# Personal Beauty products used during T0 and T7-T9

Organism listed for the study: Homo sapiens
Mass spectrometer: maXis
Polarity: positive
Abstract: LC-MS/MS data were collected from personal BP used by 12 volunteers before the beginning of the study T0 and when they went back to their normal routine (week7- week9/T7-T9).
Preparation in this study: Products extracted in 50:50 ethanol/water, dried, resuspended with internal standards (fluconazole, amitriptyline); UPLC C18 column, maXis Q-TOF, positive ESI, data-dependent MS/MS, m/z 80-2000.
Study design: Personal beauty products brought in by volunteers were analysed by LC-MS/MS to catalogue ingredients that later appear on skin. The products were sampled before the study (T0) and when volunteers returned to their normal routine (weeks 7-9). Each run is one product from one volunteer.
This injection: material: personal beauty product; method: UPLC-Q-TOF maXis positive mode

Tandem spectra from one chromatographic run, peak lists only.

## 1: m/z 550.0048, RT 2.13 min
-----
- 536.577 ... 56
- 532.519 ... 47
- 532.010 ... 42
- 526.986 ... 100
- 521.298 ... 40
- 518.483 ... 41
- 510.268 ... 52
- 472.051 ... 54
- 411.205 ... 51
- 395.479 ... 45
- 387.037 ... 40
- 370.123 ... 52
- 337.133 ... 41
- 269.030 ... 45
- 235.086 ... 49
- 234.967 ... 46
- 229.083 ... 62
- 121.031 ... 67
-----

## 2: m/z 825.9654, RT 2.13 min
-----
- 825.963 ... 100
- 822.005 ... 21
- 770.543 ... 29
- 730.135 ... 27
- 672.793 ... 21
- 634.966 ... 21
- 614.150 ... 20
- 583.942 ... 30
- 581.945 ... 35
- 559.934 ... 24
- 525.318 ... 26
- 509.245 ... 23
- 382.972 ... 26
- 357.910 ... 26
- 345.951 ... 27
- 265.893 ... 29
- 263.903 ... 21
- 245.900 ... 36
-----

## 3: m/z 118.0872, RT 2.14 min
-----
- 118.086 ... 100
- 113.963 ... 18
-----

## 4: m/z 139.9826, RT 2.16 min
-----
- 139.983 ... 100
- 122.976 ... 17
- 121.026 ... 18
- 120.018 ... 35
- 116.965 ... 27
- 113.025 ... 32
- 112.978 ... 23
- 112.084 ... 4
- 82.025 ... 44
- 80.949 ... 23
-----

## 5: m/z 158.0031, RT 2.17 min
-----
- 158.002 ... 94
- 141.086 ... 28
- 116.973 ... 96
- 114.090 ... 100
- 114.059 ... 66
-----

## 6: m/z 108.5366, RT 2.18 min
-----
- 99.041 ... 9
- 98.510 ... 100
- 98.014 ... 29
- 97.513 ... 36
- 77.997 ... 33
- 75.714 ... 4
-----

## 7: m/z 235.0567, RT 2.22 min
-----
- 235.061 ... 100
- 233.063 ... 25
- 217.132 ... 36
- 211.796 ... 11
- 210.958 ... 26
- 199.137 ... 23
- 194.984 ... 29
- 194.948 ... 29
- 179.104 ... 28
- 154.961 ... 27
- 143.996 ... 24
- 126.099 ... 27
- 109.099 ... 31
-----

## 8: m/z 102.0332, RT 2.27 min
-----
- 100.032 ... 53
- 97.051 ... 11
- 97.025 ... 41
- 88.023 ... 96
- 84.961 ... 34
- 79.018 ... 100
-----

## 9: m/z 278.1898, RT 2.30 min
-----
- 278.188 ... 100
- 254.957 ... 47
- 245.106 ... 17
- 237.126 ... 37
- 236.863 ... 4
- 233.139 ... 40
- 231.113 ... 31
- 218.952 ... 17
- 218.106 ... 19
- 218.080 ... 37
- 205.103 ... 31
- 205.018 ... 20
- 203.081 ... 25
- 202.074 ... 38
- 153.091 ... 20
- 149.020 ... 11
- 109.105 ... 35
-----

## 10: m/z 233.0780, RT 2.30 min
-----
- 233.078 ... 100
- 227.935 ... 28
- 222.052 ... 23
- 209.062 ... 13
- 193.087 ... 30
- 180.013 ... 10
-----

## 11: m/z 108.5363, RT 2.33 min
-----
- 96.007 ... 86
- 87.006 ... 100
- 86.005 ... 85
-----

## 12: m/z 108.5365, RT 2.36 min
-----
- 99.883 ... 26
- 98.048 ... 34
- 97.989 ... 91
- 96.009 ... 100
- 87.004 ... 53
- 77.997 ... 68
-----
